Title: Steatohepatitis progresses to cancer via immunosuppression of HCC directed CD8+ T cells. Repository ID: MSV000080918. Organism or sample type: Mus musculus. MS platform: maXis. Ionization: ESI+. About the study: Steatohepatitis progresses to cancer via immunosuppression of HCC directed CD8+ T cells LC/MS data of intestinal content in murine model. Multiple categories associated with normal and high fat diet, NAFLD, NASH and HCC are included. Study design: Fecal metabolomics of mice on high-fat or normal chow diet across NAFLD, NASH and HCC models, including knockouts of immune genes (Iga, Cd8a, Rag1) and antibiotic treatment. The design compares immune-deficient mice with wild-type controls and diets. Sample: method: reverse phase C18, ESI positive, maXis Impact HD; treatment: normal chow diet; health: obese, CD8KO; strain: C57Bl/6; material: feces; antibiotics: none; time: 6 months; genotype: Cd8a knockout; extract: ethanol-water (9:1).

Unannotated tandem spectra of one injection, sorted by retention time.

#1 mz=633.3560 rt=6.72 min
{"peak_mz": [633.357,243.143,361.708,317.067,434.214,203.186,322.907,455.723,142.941,484.343,316.258,435.158,504.276,144.101,514.305,83.049,318.956,345.195,417.278,157.099,159.115,175.147,309.264,401.669,571.267,587.335,474.745,489.328], "int": [100,12,12,10,9,9,9,8,8,8,8,7,7,7,7,7,7,7,7,7,7,7,7,7,7,7,6,6]}

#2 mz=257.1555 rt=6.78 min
{"peak_mz": [234.139,225.136,246.148,237.143,144.063,243.145,255.160,216.129,175.087,170.076,255.126,107.086,147.114,207.122,198.110,177.056,184.095,205.102,139.053,211.115,218.145,225.270,227.825,141.071,171.091,196.173,169.030,245.834], "int": [100,86,80,38,29,23,18,16,15,14,13,12,12,12,12,11,11,10,10,9,9,9,9,8,8,8,8,8]}

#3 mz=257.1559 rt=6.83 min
{"peak_mz": [234.138,225.137,246.152,237.145,147.123,242.136,243.156,178.096,246.302,161.070,172.091,231.093,185.008,177.070,212.085,161.134,217.073,239.153,210.068,143.051,119.085,203.057,207.057,236.091,243.069], "int": [100,83,63,30,24,23,23,19,17,16,15,15,14,14,14,13,13,13,13,12,11,11,11,11,11]}

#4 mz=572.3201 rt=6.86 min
{"peak_mz": [572.320,299.260,518.294,176.094,158.084,122.061,300.270,519.292,536.304,523.294,140.071,500.281,220.048,440.274,526.511,431.246,554.312,276.065,294.072,194.106,570.285,274.070,566.213,354.120,81.069,307.268,373.166,178.098], "int": [100,70,44,29,28,16,14,14,13,11,11,10,8,7,6,6,6,5,5,5,5,4,4,4,3,3,3,3]}

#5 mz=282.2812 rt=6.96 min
{"peak_mz": [282.283,252.274,136.934,258.127,228.982,172.957,261.850,154.944,265.243,264.269,267.136,249.124,149.143,261.291,227.097,139.113,230.946,247.246,209.058,277.975,198.968,159.948,200.096,210.981,107.085,210.955,220.179,125.098], "int": [100,11,9,9,8,7,6,5,5,5,5,4,4,4,4,3,3,3,3,3,3,3,3,3,3,3,3,3]}

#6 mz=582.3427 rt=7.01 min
{"peak_mz": [192.067,146.064,355.267,174.060,582.338,561.305,170.079,193.065,579.376,356.263,373.372,575.776,337.262,478.219,550.309,546.322,450.290,357.282,440.282,561.348,194.073,192.042,532.298,571.303,187.156,559.287,419.184,423.366], "int": [100,60,46,43,39,30,29,24,24,23,23,21,19,19,18,18,17,16,16,16,15,15,15,15,14,14,14,14]}

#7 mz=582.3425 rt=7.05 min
{"peak_mz": [192.067,355.264,174.059,146.062,582.343,193.069,546.328,556.298,356.274,299.259,552.273,515.304,580.346,353.216,307.976,251.078,575.886,562.300,443.000,510.769,561.307,129.040,245.155,373.272,465.348,481.300,270.118,325.147], "int": [100,37,27,13,12,10,10,9,7,7,7,6,6,6,6,6,6,5,5,5,5,5,5,5,5,5,5,5]}

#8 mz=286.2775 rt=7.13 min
{"peak_mz": [286.275,275.255,118.927,240.271,184.076,210.967,256.101,97.099,169.018,190.958,267.284,81.066,284.287,195.159,166.060,222.908,154.946,268.265,226.968,256.270,246.998], "int": [100,15,11,11,10,9,9,8,8,8,8,8,7,7,7,7,7,6,5,5,5]}

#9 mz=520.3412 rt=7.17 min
{"peak_mz": [184.075,520.346,502.347,507.500,481.314,359.263,401.208,482.309,196.132,221.062,235.096,249.071,350.161,123.095,217.027,314.276,450.251,395.997,445.786,475.417,458.105,141.018,192.959,228.132,250.132,451.495,500.302,195.119], "int": [100,74,13,12,10,9,8,8,8,8,7,7,7,7,7,7,7,7,7,7,6,6,6,6,6,6,6,6]}

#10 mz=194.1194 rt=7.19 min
{"peak_mz": [194.120,135.048,152.943,170.976,130.008,166.063,154.944,144.980], "int": [100,15,11,10,8,7,7,6]}

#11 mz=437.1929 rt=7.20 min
{"peak_mz": [437.197,299.263,422.265,268.272,121.100,379.232,333.665,300.268,311.032,247.207,277.093,423.337,191.183,83.084,401.342,291.221,191.028,95.085,339.220,399.271,179.029,412.143,284.265,309.030,424.921,249.229,226.079,273.217], "int": [100,66,35,20,16,16,14,14,13,13,11,11,10,10,10,10,9,9,9,9,9,9,9,9,9,8,8,8]}

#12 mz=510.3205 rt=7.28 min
{"peak_mz": [510.319,114.091,299.271,507.842,492.349,165.124,502.836,337.267,244.114,507.401,189.055,507.799,136.931,251.910,341.314,493.315,215.075,237.111,127.114,149.006,279.220,466.797,507.313,214.003,369.202,508.354,508.818,199.153], "int": [100,91,21,13,13,12,12,11,10,10,10,10,9,9,9,9,9,9,8,8,8,8,8,8,8,8,8,8]}

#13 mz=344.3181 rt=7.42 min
{"peak_mz": [344.320,300.294,282.285,93.071,121.100,342.243,320.189,336.159,107.085,222.092,239.241,270.069,313.160,123.119,173.107,234.962,264.271,197.153,330.297,342.381,246.992,270.282,314.119,254.288,311.245,329.276,90.051,214.170], "int": [100,50,26,24,24,14,13,13,11,11,11,11,11,11,11,11,11,10,10,10,9,9,9,9,9,9,8,8]}

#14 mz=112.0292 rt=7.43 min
{"peak_mz": [112.029,93.022,97.012,97.025,84.013,98.018,79.018,75.010,90.945], "int": [100,33,18,17,13,13,10,10,8]}

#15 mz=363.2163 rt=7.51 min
{"peak_mz": [363.217,273.098,331.143,86.101,91.058,191.084,339.212,361.339,161.144,314.711,321.130,361.236,182.114,300.090,343.312,280.236,275.132,147.117,236.948,357.192,173.131,248.958,354.206,185.152,167.007,253.025,328.253,361.191], "int": [100,10,8,6,6,6,6,6,5,5,5,5,5,5,4,4,4,4,3,3,3,3,3,3,3,3,3,3]}

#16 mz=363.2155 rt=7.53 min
{"peak_mz": [363.218,361.233,95.085,305.177,148.857,127.004,339.229,103.053,287.126,330.243,355.218,331.218,281.248,345.208,204.060,333.299,243.141,335.120,325.225,340.226,253.021,358.235,125.107,271.090,357.209,156.033,233.118], "int": [100,17,13,10,9,8,8,8,7,6,6,6,6,6,6,5,5,5,5,5,4,4,4,4,3,3,3]}

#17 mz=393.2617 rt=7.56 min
{"peak_mz": [393.262,183.110,332.191,339.226,382.263,318.174,373.283,291.125,378.128,356.684,198.973,343.271,374.762,265.012,171.117,193.119,299.256,335.084,176.043,369.204,243.067,140.923,277.164,321.227,337.197,184.077,197.136,228.976], "int": [100,14,11,10,10,10,9,9,9,8,7,7,7,7,7,7,7,7,6,6,6,6,6,6,6,5,5,5]}

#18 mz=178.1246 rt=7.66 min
{"peak_mz": [178.125,119.049,149.014,121.102,131.004,153.940,133.994,119.033,167.029,135.930], "int": [100,23,13,12,11,10,8,8,8,7]}

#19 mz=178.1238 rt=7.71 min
{"peak_mz": [178.126,131.000,149.016,167.024,119.048,112.992,119.141,118.987,132.084], "int": [100,24,23,21,16,8,6,6,5]}

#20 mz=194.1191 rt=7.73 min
{"peak_mz": [194.122,177.008,182.117,157.003,136.048,168.949,135.041,167.075], "int": [100,16,11,11,10,9,7,6]}

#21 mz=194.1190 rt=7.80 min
{"peak_mz": [194.121,135.044,185.028,183.129,124.047,132.013,135.119,112.989,142.016,167.028,176.971], "int": [100,47,11,10,9,9,8,8,7,6,4]}

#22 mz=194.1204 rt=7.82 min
{"peak_mz": [194.119,135.044,176.116,182.994,172.015,188.969,177.008], "int": [100,20,13,13,11,9,7]}

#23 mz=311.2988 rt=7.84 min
{"peak_mz": [107.088,104.852,249.138,240.053,122.105,185.030,225.225,147.114,228.276,270.144,95.087,268.292,279.899,246.239,268.316,150.125,236.247,81.071,172.946,226.125,229.992,258.155,294.171,138.060,289.689,258.110,296.283,85.099], "int": [100,96,96,81,75,75,73,67,62,62,60,60,60,58,56,54,52,50,50,50,50,50,50,48,48,42,42,40]}

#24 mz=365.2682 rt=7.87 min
{"peak_mz": [365.271,363.251,308.156,313.358,363.209,363.334,307.193,299.128,90.977,178.130,220.906,339.341,254.264,308.949,282.096,287.247,196.074,301.147,305.297,309.044,124.074,160.109,341.238,165.050,339.215,356.220,307.276,336.863], "int": [100,30,5,5,5,5,4,4,4,4,4,4,4,4,4,4,3,3,3,3,3,3,3,3,3,3,3,3]}

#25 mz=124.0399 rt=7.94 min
{"peak_mz": [124.041,96.042], "int": [100,3]}

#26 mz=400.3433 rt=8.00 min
{"peak_mz": [400.348,85.028,352.136,355.217,299.169,244.127,290.297,341.270,337.207,110.993,319.158,270.225,339.214,363.214,383.177,191.057,297.150,343.224,252.923,293.167,186.111,246.048,326.057,326.095,357.290,175.128,357.239,98.983], "int": [100,27,11,9,8,7,7,7,6,6,6,6,6,6,6,6,5,5,5,5,5,5,5,5,5,4,4,4]}

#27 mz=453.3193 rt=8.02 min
{"peak_mz": [453.318,450.360,451.357,451.287,411.252,451.255,188.047,360.972,422.286,136.014,261.185,339.222,391.317,244.187,413.251,429.830,85.081,415.247,143.084,177.098,310.671,159.079,384.326,392.287,191.059,233.914,249.060,275.206], "int": [100,18,10,10,8,7,6,6,6,6,6,6,6,6,6,6,5,5,5,5,5,5,5,5,5,5,5,5]}

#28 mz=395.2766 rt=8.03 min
{"peak_mz": [395.277,355.222,393.349,338.761,278.212,177.165,112.027,217.195,393.287,263.011,358.295,191.105,193.030,81.067,194.996,337.207,202.108,285.187,287.155,327.188,339.217,334.139,353.179,393.172,123.117,255.210,245.250,227.208], "int": [100,8,8,8,6,6,6,5,5,5,5,5,5,5,5,5,4,4,4,4,4,4,4,4,4,4,3,3]}

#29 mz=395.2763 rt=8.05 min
{"peak_mz": [395.277,163.077,337.212,123.120,167.033,202.910,332.217,153.902,393.320,119.090,252.115,247.143,262.098,325.250,334.185,380.358,334.312,347.174,381.173,366.094,155.173,260.074,270.985,358.930,323.282,347.052,354.189,355.218], "int": [100,8,8,7,6,6,6,6,6,5,5,5,5,4,4,4,4,4,4,4,4,4,4,4,3,3,3,3]}

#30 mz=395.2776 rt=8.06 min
{"peak_mz": [395.277,393.348,138.053,281.045,393.300,347.788,224.023,187.148,170.978,119.085,166.037,202.112,277.093,115.058,196.125,293.107,353.185,393.249,281.239,329.182,200.036,307.997,375.288,252.136,311.188,318.235,337.207,384.215], "int": [100,11,6,5,5,5,5,4,4,4,4,4,4,4,4,4,4,4,4,4,4,4,4,4,4,3,3,3]}
